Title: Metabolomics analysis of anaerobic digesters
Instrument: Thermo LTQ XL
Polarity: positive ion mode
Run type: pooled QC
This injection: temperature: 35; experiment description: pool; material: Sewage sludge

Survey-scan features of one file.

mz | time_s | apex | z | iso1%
288.117 | 938 | 1.1e4 | - | -
158.012 | 939 | 2.9e5 | - | -
77.071 | 939 | 1.7e4 | - | -
222.026 | 939 | 1.0e4 | - | -
256.952 | 940 | 1.6e4 | - | -
464.306 | 941 | 8.1e3 | - | -
158.012 | 942 | 2.5e5 | - | -
286.118 | 942 | 2.3e4 | - | -
320.978 | 942 | 1.1e4 | - | -
268.102 | 942 | 9.7e3 | - | -
101.071 | 943 | 5.7e4 | - | -
268.103 | 943 | 8.1e3 | - | -
287.116 | 944 | 7.1e4 | - | -
105.042 | 944 | 2.5e4 | - | -
165.050 | 944 | 1.6e4 | - | -
204.141 | 944 | 1.3e4 | - | -
208.990 | 944 | 1.1e4 | - | -
321.131 | 944 | 9.5e3 | - | -
241.528 | 944 | 1.3e4 | - | -
223.010 | 944 | 1.2e4 | - | -
98.000 | 944 | 1.0e4 | - | -
164.120 | 944 | 9.2e3 | - | -
118.086 | 945 | 2.3e4 | - | -
159.015 | 945 | 7.8e3 | - | -
207.159 | 946 | 1.1e4 | - | -
98.975 | 947 | 3.2e4 | - | -
138.938 | 947 | 2.2e4 | - | -
117.113 | 947 | 1.5e4 | - | -
96.921 | 947 | 1.4e4 | - | -
83.060 | 947 | 8.9e3 | - | -
139.991 | 948 | 1.5e4 | - | -
199.001 | 948 | 1.1e4 | - | -
512.931 | 948 | 8.7e3 | - | -
200.945 | 948 | 8.7e3 | - | -
305.157 | 948 | 8.5e3 | - | -
496.956 | 948 | 7.8e3 | - | -
567.328 | 949 | 2.0e4 | - | -
213.934 | 949 | 1.6e4 | - | -
164.099 | 949 | 1.2e4 | - | -
199.180 | 949 | 9.3e3 | - | -
166.114 | 950 | 1.1e4 | - | -
167.110 | 950 | 7.8e3 | - | -
59.059 | 951 | 2.7e4 | - | -
79.988 | 951 | 1.4e4 | - | -
164.079 | 951 | 1.2e4 | - | -
114.091 | 952 | 2.0e4 | - | -
163.132 | 952 | 1.6e4 | - | -
261.130 | 952 | 9.8e3 | - | -
259.059 | 952 | 9.3e3 | - | -
199.941 | 952 | 9.3e3 | - | -
325.073 | 952 | 1.5e4 | - | -
158.012 | 953 | 2.1e5 | - | -
81.987 | 953 | 6.0e4 | - | -
158.985 | 953 | 2.9e4 | - | -
480.279 | 953 | 1.2e4 | - | -
243.287 | 953 | 1.2e4 | - | -
59.073 | 953 | 9.5e3 | - | -
286.107 | 953 | 9.5e3 | - | -
82.026 | 953 | 9.4e3 | - | -
207.488 | 953 | 9.4e3 | - | -
330.336 | 953 | 8.6e3 | - | -
194.616 | 953 | 8.1e3 | - | -
136.940 | 954 | 1.7e5 | - | -
146.095 | 954 | 1.4e4 | - | -
306.263 | 954 | 8.3e3 | - | -
164.114 | 955 | 3.9e4 | - | -
193.143 | 955 | 1.0e4 | - | -
199.982 | 955 | 8.9e3 | - | -
452.917 | 955 | 8.5e3 | - | -
228.493 | 955 | 8.3e3 | - | -
218.996 | 956 | 3.7e4 | - | -
200.019 | 956 | 2.8e4 | - | -
200.042 | 956 | 1.8e4 | - | -
183.047 | 956 | 1.4e4 | - | -
267.171 | 956 | 1.1e4 | - | -
200.031 | 957 | 1.5e4 | - | -
153.090 | 957 | 1.4e4 | - | -
164.119 | 957 | 1.0e4 | - | -
302.305 | 957 | 9.3e3 | - | -
287.116 | 958 | 6.5e4 | - | -
105.042 | 958 | 2.2e4 | - | -
355.945 | 958 | 1.0e4 | - | -
218.974 | 958 | 8.5e3 | - | -
98.000 | 959 | 9.0e3 | - | -
158.000 | 959 | 8.3e3 | - | -
202.019 | 960 | 1.7e4 | - | -
326.066 | 960 | 1.5e4 | - | -
117.113 | 960 | 2.4e4 | - | -
288.118 | 960 | 9.8e3 | - | -
286.118 | 961 | 1.9e4 | - | -
200.032 | 961 | 1.5e4 | - | -
164.140 | 961 | 1.2e4 | - | -
197.960 | 961 | 9.9e3 | - | -
65.019 | 961 | 8.5e3 | - | -
112.895 | 962 | 2.1e4 | - | -
200.013 | 962 | 1.2e4 | - | -
158.988 | 963 | 1.4e4 | - | -
150.094 | 963 | 1.1e4 | - | -
242.284 | 964 | 5.7e4 | - | -
307.488 | 964 | 1.2e4 | - | -
165.965 | 965 | 1.6e4 | - | -
268.097 | 966 | 2.2e4 | - | -
143.994 | 966 | 1.2e4 | - | -
163.132 | 966 | 8.1e3 | - | -
274.273 | 966 | 7.7e3 | - | -
96.921 | 967 | 1.3e4 | - | -
164.107 | 968 | 5.6e4 | - | -
200.028 | 968 | 2.0e4 | - | -
90.525 | 968 | 1.1e4 | - | -
60.045 | 968 | 1.1e4 | - | -
217.104 | 968 | 1.0e4 | - | -
118.086 | 968 | 3.8e4 | - | -
241.528 | 968 | 1.5e4 | - | -
546.399 | 968 | 1.5e4 | - | -
218.943 | 968 | 1.2e4 | - | -
611.354 | 968 | 1.1e4 | - | -
239.105 | 968 | 9.3e3 | - | -
411.321 | 968 | 8.0e3 | - | -
523.301 | 969 | 3.3e4 | 1 | 43
298.994 | 969 | 1.8e4 | - | -
157.997 | 969 | 8.7e3 | - | -
198.185 | 970 | 3.0e4 | - | -
256.952 | 970 | 1.6e4 | - | -
330.896 | 970 | 1.5e4 | - | -
83.060 | 970 | 1.3e4 | - | -
199.180 | 970 | 1.2e4 | - | -
356.472 | 970 | 8.8e3 | - | -
198.950 | 972 | 2.5e4 | - | -
82.026 | 972 | 1.4e4 | - | -
183.047 | 972 | 1.4e4 | - | -
168.122 | 972 | 8.0e3 | - | -
98.975 | 973 | 2.5e4 | - | -
104.992 | 973 | 2.1e4 | - | -
158.996 | 974 | 3.4e5 | - | -
104.107 | 974 | 1.1e4 | - | -
191.022 | 974 | 8.4e3 | - | -
164.106 | 975 | 4.1e4 | - | -
306.263 | 975 | 9.1e3 | - | -
278.955 | 976 | 4.5e4 | - | -
213.934 | 976 | 2.8e4 | - | -
325.073 | 976 | 1.7e4 | - | -
277.477 | 976 | 1.2e4 | - | -
131.162 | 976 | 1.1e4 | - | -
256.944 | 976 | 8.2e3 | - | -
77.071 | 976 | 2.1e4 | - | -
158.984 | 976 | 2.0e4 | - | -
144.982 | 976 | 1.7e4 | - | -
286.119 | 976 | 1.4e4 | - | -
164.099 | 976 | 9.6e3 | - | -
320.978 | 976 | 9.5e3 | - | -
193.143 | 977 | 9.9e3 | - | -
287.116 | 978 | 7.0e4 | - | -
65.019 | 978 | 1.3e4 | - | -
139.991 | 978 | 1.2e4 | - | -
200.013 | 979 | 1.0e4 | - | -
256.948 | 980 | 1.1e4 | - | -
256.955 | 981 | 1.4e4 | - | -
158.000 | 981 | 7.9e3 | - | -
81.987 | 983 | 4.6e4 | - | -
370.295 | 983 | 1.6e4 | - | -
268.102 | 983 | 1.0e4 | - | -
177.007 | 983 | 8.6e3 | - | -
107.055 | 983 | 7.7e3 | - | -
287.116 | 984 | 6.2e4 | - | -
158.986 | 984 | 1.7e4 | - | -
90.525 | 984 | 1.2e4 | - | -
200.013 | 984 | 1.2e4 | - | -
217.104 | 984 | 9.9e3 | - | -
286.107 | 984 | 9.5e3 | - | -
181.978 | 984 | 9.3e3 | - | -
166.115 | 984 | 8.1e3 | - | -
241.528 | 984 | 1.4e4 | - | -
243.287 | 984 | 1.2e4 | - | -
159.999 | 984 | 1.1e4 | - | -
459.351 | 984 | 7.8e3 | - | -
87.091 | 985 | 1.1e5 | - | -
98.000 | 985 | 8.5e3 | - | -
464.305 | 985 | 8.4e3 | - | -
164.119 | 986 | 9.1e3 | - | -
165.109 | 987 | 1.4e5 | - | -
233.078 | 987 | 1.4e4 | - | -
197.955 | 987 | 1.1e4 | - | -
201.020 | 987 | 1.0e4 | - | -
207.159 | 987 | 9.2e3 | - | -
61.047 | 987 | 8.4e3 | - | -
256.950 | 988 | 1.5e4 | - | -
377.007 | 988 | 1.5e4 | - | -
232.929 | 988 | 9.3e3 | - | -
150.094 | 991 | 9.8e3 | - | -
356.472 | 991 | 8.4e3 | - | -
118.086 | 992 | 1.7e4 | - | -
81.520 | 992 | 1.1e4 | - | -
98.975 | 993 | 2.5e4 | - | -
98.975 | 993 | 2.7e4 | - | -
112.895 | 993 | 2.4e4 | - | -
105.042 | 993 | 1.6e4 | - | -
77.071 | 994 | 2.2e4 | - | -
117.113 | 995 | 2.1e4 | - | -
330.897 | 995 | 1.3e4 | - | -
146.099 | 995 | 1.0e4 | - | -
